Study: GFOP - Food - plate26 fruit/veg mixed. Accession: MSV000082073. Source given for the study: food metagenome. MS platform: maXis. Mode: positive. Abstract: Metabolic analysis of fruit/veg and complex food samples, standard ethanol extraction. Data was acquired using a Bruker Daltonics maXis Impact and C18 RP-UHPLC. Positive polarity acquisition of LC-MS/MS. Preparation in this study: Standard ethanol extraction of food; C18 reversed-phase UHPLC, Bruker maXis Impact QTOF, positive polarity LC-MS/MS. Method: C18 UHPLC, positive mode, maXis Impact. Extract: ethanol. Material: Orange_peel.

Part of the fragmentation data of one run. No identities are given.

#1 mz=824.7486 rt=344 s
Product m/z, height
425.1203, 1000
426.1238, 173
410.0969, 100
395.0732, 75
623.1787, 53
623.6791, 31
427.1262, 23
416.0939, 18
411.1002, 18
608.1550, 16
624.1819, 16
396.0757, 12
608.6570, 11

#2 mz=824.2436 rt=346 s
Product m/z, height
425.1201, 1000
426.1232, 173
410.0963, 168
395.0731, 128
365.0992, 36
411.0987, 30
427.1247, 20
396.0789, 19
505.1050, 15
416.0952, 13
445.0837, 11

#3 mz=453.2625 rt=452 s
Product m/z, height
295.2049, 1000
296.2084, 335
201.1614, 137
185.1302, 121
175.1096, 110
333.1839, 88
187.1070, 74
267.1716, 72
105.0737, 70
323.1729, 70
145.1016, 62
159.0788, 58
268.1785, 58
252.1483, 55
159.1146, 54

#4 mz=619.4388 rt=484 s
Product m/z, height
619.4395, 1000
540.0052, 690
477.9880, 283
558.0148, 238
475.9915, 153
393.9681, 147
455.9847, 126
415.9702, 104
413.9746, 99
331.9529, 81
351.9558, 62
457.9821, 50
289.9413, 47
353.9546, 45
541.0104, 42
373.9651, 39
478.9832, 31
269.9366, 30
559.0178, 30
352.9442, 29
395.9625, 29
333.9467, 27

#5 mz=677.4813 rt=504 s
Product m/z, height
677.4820, 1000

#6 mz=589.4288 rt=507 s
Product m/z, height
589.4293, 1000
587.5499, 118

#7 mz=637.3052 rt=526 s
Product m/z, height
581.2435, 1000
393.0852, 457
582.2473, 379
637.3044, 307
525.1796, 297
337.0204, 245
526.1801, 93
469.1204, 72
338.0301, 65
394.0884, 62
583.2501, 57
239.0424, 42
147.1161, 39
449.1460, 29
295.1090, 27
513.3465, 26
581.3600, 24

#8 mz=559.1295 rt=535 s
Product m/z, height
559.1303, 1000
301.0575, 55
357.0667, 54
287.0077, 51
358.0664, 47
225.0585, 42
355.0717, 42
356.0758, 39
209.1903, 35
223.0633, 35
299.0604, 35

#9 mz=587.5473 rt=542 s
Product m/z, height
587.5469, 1000

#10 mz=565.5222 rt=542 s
Product m/z, height
310.3102, 1000
282.2781, 869
299.3052, 279
327.3358, 231
311.3117, 190
281.2932, 159
283.2797, 152
309.3275, 137
300.3046, 83
328.3394, 49

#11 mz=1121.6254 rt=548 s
Product m/z, height
1121.6260, 1000
843.4022, 42
335.2547, 40
336.2585, 23
844.4091, 18

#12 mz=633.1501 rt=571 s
Product m/z, height
633.1498, 1000
357.0668, 196
223.0616, 112
301.0576, 100
299.0621, 95
225.0584, 88
300.0645, 69
356.0707, 63
374.0954, 57
355.0702, 55
287.0027, 51
227.0402, 36
361.0190, 36
373.0941, 35
285.9994, 34
360.0237, 33
285.0016, 33

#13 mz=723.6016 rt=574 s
Product m/z, height
723.6019, 1000

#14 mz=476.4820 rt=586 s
Product m/z, height
476.4828, 1000
474.4714, 111
348.3257, 75
263.9724, 49
350.3451, 48
236.2004, 45

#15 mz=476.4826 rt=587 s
Product m/z, height
476.4842, 1000
474.4673, 106
236.1979, 51
350.3390, 45

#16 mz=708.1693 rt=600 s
Product m/z, height
708.1707, 1000
357.0670, 170
356.0638, 87
223.0619, 86
360.0293, 83
299.0599, 76
301.0562, 71
225.0708, 65
431.0866, 59
358.0622, 58
361.0256, 58
706.4884, 58
62.8912, 57
355.0676, 54
285.0107, 53
300.0651, 52
224.0593, 51

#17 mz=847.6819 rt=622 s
Product m/z, height
847.6810, 1000
575.5023, 31
184.0726, 30
845.5959, 18
845.0829, 18
576.5114, 13

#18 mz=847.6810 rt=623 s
Product m/z, height
847.6799, 1000
184.0715, 38
575.5063, 29
844.5828, 24
845.0842, 19
845.6036, 13
185.0774, 10
576.5078, 9
844.7130, 9

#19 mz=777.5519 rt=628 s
Product m/z, height
355.0696, 1000
184.0708, 955
299.0629, 346
223.0626, 335
359.0274, 325
371.0987, 247
356.0722, 220
615.4986, 208
357.0661, 196
337.2743, 185
335.2574, 177
285.0076, 168
429.0894, 157
360.0306, 150
372.0994, 127
300.0609, 119
281.0509, 110
225.0426, 96
616.4983, 89
445.1240, 82
297.0813, 77
373.1036, 75

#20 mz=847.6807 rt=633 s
Product m/z, height
847.6789, 1000
184.0696, 10
575.5041, 8
845.0919, 6
845.5865, 5

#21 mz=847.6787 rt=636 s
Product m/z, height
847.6797, 1000

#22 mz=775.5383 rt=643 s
Product m/z, height
775.5338, 1000
772.0416, 189
495.2908, 137
772.5403, 114
521.3105, 102
184.0700, 72
773.6498, 60
772.6573, 59
773.0279, 37
522.3087, 37
771.6445, 33

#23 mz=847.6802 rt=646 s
Product m/z, height
847.6799, 1000
844.5825, 6

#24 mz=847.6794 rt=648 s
Product m/z, height
847.6798, 1000
845.0828, 8
845.5880, 6

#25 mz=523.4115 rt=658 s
Product m/z, height
523.4097, 1000
298.3448, 439

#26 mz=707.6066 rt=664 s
Product m/z, height
707.6066, 1000
705.5885, 61
705.5022, 17
705.9998, 13
227.1938, 11
694.6798, 9
282.2782, 9
676.6529, 9

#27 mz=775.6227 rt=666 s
Product m/z, height
497.3240, 1000
775.6203, 536
498.3290, 342
499.3250, 71
772.6542, 37
521.3061, 23
771.6634, 16
773.6260, 16

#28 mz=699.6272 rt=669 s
Product m/z, height
699.6273, 1000
599.5069, 5

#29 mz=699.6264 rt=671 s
Product m/z, height
699.6271, 1000

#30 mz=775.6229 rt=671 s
Product m/z, height
497.3244, 1000
775.6234, 618
498.3266, 295
637.4800, 91
499.3312, 58
638.4804, 33
101.0710, 12

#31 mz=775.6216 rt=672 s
Product m/z, height
497.3235, 1000
775.6223, 708
498.3281, 286
637.4817, 113
499.3327, 59
638.4818, 45
101.0693, 27
773.6005, 14
639.4878, 12
497.2393, 11

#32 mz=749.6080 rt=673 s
Product m/z, height
749.6069, 1000
148.9952, 56
620.4737, 46
746.4830, 41
747.4850, 16
747.5681, 10
621.4771, 10
365.1305, 9
747.1637, 9

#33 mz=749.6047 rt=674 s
Product m/z, height
749.6063, 1000
746.4857, 38
148.9938, 37
620.4724, 32
621.4810, 18
598.4936, 18
747.4867, 18
105.0333, 9
747.5536, 9
599.4894, 8

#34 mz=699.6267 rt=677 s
Product m/z, height
699.6277, 1000

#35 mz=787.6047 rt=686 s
Product m/z, height
187.0350, 1000
787.5991, 788
786.0490, 342
785.5471, 257
624.5560, 132
623.5497, 86
205.0477, 66
784.8597, 57
785.1978, 56
188.0406, 52

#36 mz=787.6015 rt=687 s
Product m/z, height
187.0351, 1000
787.6033, 482
785.5528, 194
623.5522, 90
786.0509, 79
188.0372, 69
785.1890, 53
205.0469, 44
624.5538, 34
625.5609, 23
785.8700, 22
784.8474, 21

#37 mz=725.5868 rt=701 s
Product m/z, height
317.2077, 1000
725.5843, 765
318.2110, 194
685.4393, 189
597.4877, 75
686.4457, 66
667.7986, 44
148.9971, 42
598.4963, 39
723.4996, 33
439.3806, 31
599.5088, 29

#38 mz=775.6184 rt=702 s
Product m/z, height
775.6221, 1000
689.5693, 55
653.5825, 36

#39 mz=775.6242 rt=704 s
Product m/z, height
775.6234, 1000
689.5685, 106
110.0707, 32
690.5788, 30

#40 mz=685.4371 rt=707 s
Product m/z, height
685.4374, 1000

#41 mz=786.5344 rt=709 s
Product m/z, height
124.0860, 1000
125.0816, 371
607.3920, 162
187.0338, 144
599.5061, 122
123.0882, 91
495.2655, 86
551.3270, 85
663.4398, 84
608.3903, 70
127.0836, 57
600.5058, 53
552.3249, 51
128.0804, 45
340.1647, 44

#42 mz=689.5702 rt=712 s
Product m/z, height
689.5714, 1000
686.4417, 509
467.4107, 220
687.4557, 177
687.1359, 119
439.3824, 117
489.3929, 103
461.3595, 95
468.4100, 78
686.8021, 55
183.1746, 53
490.4013, 38
462.3634, 37
211.2059, 24
440.3785, 20
155.1398, 16
687.5585, 16
469.4209, 15
495.4399, 15

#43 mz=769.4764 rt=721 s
Product m/z, height
769.4771, 1000
489.2365, 127
325.2105, 112
467.2545, 80
170.9797, 52
767.4658, 38
326.2109, 36
490.2368, 24
468.2603, 22
433.2178, 18
767.6647, 15
195.0017, 15

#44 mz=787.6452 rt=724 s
Product m/z, height
787.6432, 1000
321.2396, 124
599.5049, 80
616.4927, 65
559.4312, 57
187.0352, 48
587.4672, 46
124.0851, 44
588.4729, 32
467.4135, 29
322.2422, 28
600.5051, 27
615.4900, 24
785.4570, 22
785.6473, 19
489.3942, 19
624.5526, 18
495.4347, 18

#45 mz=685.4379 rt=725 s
Product m/z, height
615.4974, 1000
685.4365, 905
616.4999, 412
617.5017, 133
313.2751, 48
90.9776, 35
682.4574, 33
683.4662, 32
682.8010, 23

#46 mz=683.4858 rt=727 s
Product m/z, height
615.4988, 1000
616.4999, 469
681.7727, 81

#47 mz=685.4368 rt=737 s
Product m/z, height
685.4349, 1000
665.5131, 85
683.4396, 64
683.5125, 47
682.5569, 45
683.5940, 39

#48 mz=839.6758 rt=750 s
Product m/z, height
839.6753, 1000
769.4743, 308
770.4797, 114
639.4932, 97
321.2393, 92
771.4756, 32
559.4327, 30
319.2223, 27
545.4453, 26
585.4520, 26
519.4418, 22
541.4451, 22

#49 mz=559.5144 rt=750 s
Product m/z, height
559.5162, 1000
559.3936, 41

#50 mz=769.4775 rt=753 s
Product m/z, height
769.4771, 1000
489.2342, 136
325.2104, 133
467.2545, 86
170.9767, 41
767.4651, 32
490.2370, 26
326.2162, 25
767.6069, 23
468.2630, 21
433.2152, 17

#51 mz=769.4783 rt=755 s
Product m/z, height
769.4761, 1000
489.2357, 151
325.2154, 147
467.2591, 57
490.2424, 47
767.6054, 34
170.9784, 34
767.5263, 27
767.4620, 27

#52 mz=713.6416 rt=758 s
Product m/z, height
713.6440, 1000
643.5309, 40
711.4980, 35
317.2012, 24

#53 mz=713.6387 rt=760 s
Product m/z, height
713.6431, 1000
711.5728, 52
573.4916, 25
317.2061, 21
108.0845, 21

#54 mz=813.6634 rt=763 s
Product m/z, height
813.6613, 1000
319.2249, 147
585.4456, 48
320.2265, 36
495.4454, 34
743.4551, 32
586.4601, 32
215.9999, 30
173.9885, 28

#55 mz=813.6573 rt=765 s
Product m/z, height
813.6608, 1000
319.2235, 141
173.9848, 61
215.9982, 55
585.4465, 52
810.6498, 37
586.4627, 37
495.4381, 30
320.2311, 26
743.4551, 25

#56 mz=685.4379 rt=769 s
Product m/z, height
685.4339, 1000
683.5608, 67
683.4379, 53

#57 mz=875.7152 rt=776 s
Product m/z, height
875.7126, 1000
743.4584, 34
744.4670, 18
873.6958, 12

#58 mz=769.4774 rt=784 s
Product m/z, height
769.4799, 1000
325.2102, 136
489.2347, 117
467.2545, 98
170.9765, 35
490.2360, 27
326.2127, 26
767.4793, 24
468.2581, 24
433.2084, 20
295.8930, 15

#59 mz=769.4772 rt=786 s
Product m/z, height
769.4766, 1000
467.2509, 117
489.2337, 99
325.2109, 93
170.9771, 35
490.2318, 28
767.4552, 26
767.4946, 26
468.2549, 26
194.9968, 20
469.2650, 18
326.2154, 16
